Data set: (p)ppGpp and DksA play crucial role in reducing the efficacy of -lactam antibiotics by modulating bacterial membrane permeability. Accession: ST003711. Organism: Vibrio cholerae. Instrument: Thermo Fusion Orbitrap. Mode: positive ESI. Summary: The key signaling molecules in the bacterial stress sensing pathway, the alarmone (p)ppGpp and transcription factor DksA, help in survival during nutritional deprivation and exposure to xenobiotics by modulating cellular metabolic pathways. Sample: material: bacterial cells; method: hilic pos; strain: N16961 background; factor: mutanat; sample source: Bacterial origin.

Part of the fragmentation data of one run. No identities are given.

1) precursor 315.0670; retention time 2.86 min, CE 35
54.0408 (9), 55.0532 (8), 57.9518 (8), 83.0297 (9), 148.8856 (8), 153.9632 (9), 288.8377 (10), 308.3067 (9), 315.0687 (100)

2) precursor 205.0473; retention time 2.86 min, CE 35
85.8905 (100), 86.0628 (74), 114.9649 (69), 125.9563 (73), 167.8293 (83)

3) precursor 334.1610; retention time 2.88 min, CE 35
59.0608 (100), 112.8962 (3)

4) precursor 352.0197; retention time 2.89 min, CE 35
50.9094 (2), 71.9475 (2), 125.0972 (2), 130.8531 (2), 194.0445 (2), 224.0551 (2), 238.8100 (2), 245.0243 (2), 293.8331 (2), 313.3741 (2), 318.6632 (2), 340.7046 (2), 352.0208 (100)

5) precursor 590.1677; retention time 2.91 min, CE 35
314.0650 (100), 315.0683 (63), 316.0627 (2)

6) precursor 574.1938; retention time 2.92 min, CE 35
208.0588 (5), 226.0694 (12), 227.0729 (5), 298.0909 (100), 299.0943 (62), 352.0207 (5)

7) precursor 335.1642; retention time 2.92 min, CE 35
59.0608 (100), 60.0577 (7), 60.0641 (14), 112.8959 (5)

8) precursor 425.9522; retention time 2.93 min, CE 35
112.8961 (6), 149.9776 (2), 149.9956 (3), 150.0047 (3), 352.0208 (100)

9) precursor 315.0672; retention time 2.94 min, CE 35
62.9711 (4), 72.0707 (4), 117.8627 (4), 132.8675 (4), 293.3044 (5), 309.3562 (4), 315.0681 (100)

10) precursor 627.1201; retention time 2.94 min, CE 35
352.0208 (100)

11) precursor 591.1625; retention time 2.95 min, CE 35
314.0649 (41), 315.0683 (36), 316.0628 (100)

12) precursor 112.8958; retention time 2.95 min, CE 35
69.0450 (38), 95.0245 (100), 104.0318 (25), 112.8960 (72)

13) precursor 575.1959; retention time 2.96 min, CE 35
50.9908 (4), 57.9735 (5), 64.0854 (5), 112.8959 (6), 208.0578 (5), 226.0695 (15), 228.0738 (6), 298.0906 (100), 299.0943 (81), 300.0958 (65), 350.1081 (4), 352.0209 (72), 353.0238 (6), 354.0196 (9)

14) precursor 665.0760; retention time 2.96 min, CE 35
63.0706 (3), 113.9599 (4), 159.9056 (3), 186.0818 (3), 260.9394 (3), 294.1935 (3), 325.8139 (3), 348.3757 (4), 352.0210 (100), 434.2685 (3), 438.5315 (4), 447.3558 (3), 483.2341 (4), 512.8724 (3)

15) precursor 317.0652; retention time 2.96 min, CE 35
51.9373 (52), 52.9369 (50), 55.0399 (45), 60.9249 (48), 106.9032 (47), 138.0554 (100), 144.9529 (45), 149.9592 (47), 149.9777 (69), 149.9959 (67), 150.0051 (58), 240.8604 (51), 305.1829 (55), 317.0675 (93)

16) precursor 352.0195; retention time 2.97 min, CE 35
94.9299 (4), 129.9993 (2), 141.9708 (3), 352.0208 (100)

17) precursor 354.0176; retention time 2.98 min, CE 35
60.9807 (30), 103.0755 (100), 112.8966 (30), 116.9856 (29), 142.9748 (33), 161.8563 (35), 162.1283 (85), 173.1232 (30), 230.0075 (32), 354.0202 (100)

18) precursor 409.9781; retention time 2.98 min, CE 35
53.8937 (9), 112.8963 (100), 114.8935 (35), 116.0667 (11), 145.1476 (11), 298.0913 (17), 336.0470 (51), 352.0211 (23), 389.1700 (10)

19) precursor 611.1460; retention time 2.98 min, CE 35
55.0051 (76), 92.1007 (72), 94.1095 (66), 97.0042 (65), 161.8262 (65), 244.0281 (71), 336.0464 (100)

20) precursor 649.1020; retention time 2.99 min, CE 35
61.0084 (17), 68.0697 (17), 139.8521 (18), 260.7940 (22), 352.0206 (100), 376.9452 (19), 592.8554 (19)

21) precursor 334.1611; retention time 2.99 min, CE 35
59.0608 (100), 112.8963 (9)

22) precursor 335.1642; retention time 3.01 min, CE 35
59.0608 (100), 60.0576 (8), 60.0639 (11), 63.0853 (7), 97.9118 (7), 112.8962 (100), 131.9830 (8), 176.8741 (5), 266.2021 (7), 276.8326 (7)

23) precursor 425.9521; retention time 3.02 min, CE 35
65.9974 (38), 85.1164 (34), 165.8056 (38), 307.7650 (37), 340.7347 (35), 352.0209 (100)

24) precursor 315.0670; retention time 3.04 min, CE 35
69.0645 (67), 70.0656 (100), 117.0762 (63), 159.1701 (81), 178.8100 (71), 256.7234 (82)

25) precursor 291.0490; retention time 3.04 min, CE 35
58.0453 (50), 59.0494 (43), 74.0604 (85), 86.0968 (100), 101.1159 (54), 124.9849 (53), 175.0030 (64), 212.7889 (44), 214.2597 (52), 230.1267 (51)

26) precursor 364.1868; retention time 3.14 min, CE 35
60.0408 (40), 67.9027 (38), 70.0655 (100), 71.0273 (43), 87.0640 (45), 102.0968 (39), 107.0647 (41), 112.8961 (94), 149.9632 (43), 149.9837 (55), 150.0115 (46), 207.0779 (50), 217.1184 (54), 248.8054 (41)

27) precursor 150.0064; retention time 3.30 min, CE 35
51.3268 (74), 53.4719 (79), 54.6690 (81), 55.5782 (87), 57.0797 (83), 71.7640 (83), 83.8424 (100), 91.4279 (90), 106.7002 (82), 122.6486 (87), 144.0422 (82)

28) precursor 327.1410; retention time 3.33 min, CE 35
59.0608 (100), 137.0464 (3)

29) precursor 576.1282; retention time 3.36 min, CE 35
175.0024 (13), 176.0056 (2), 307.0450 (100), 308.0484 (52)

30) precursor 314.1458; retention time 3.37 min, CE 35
137.0464 (100)
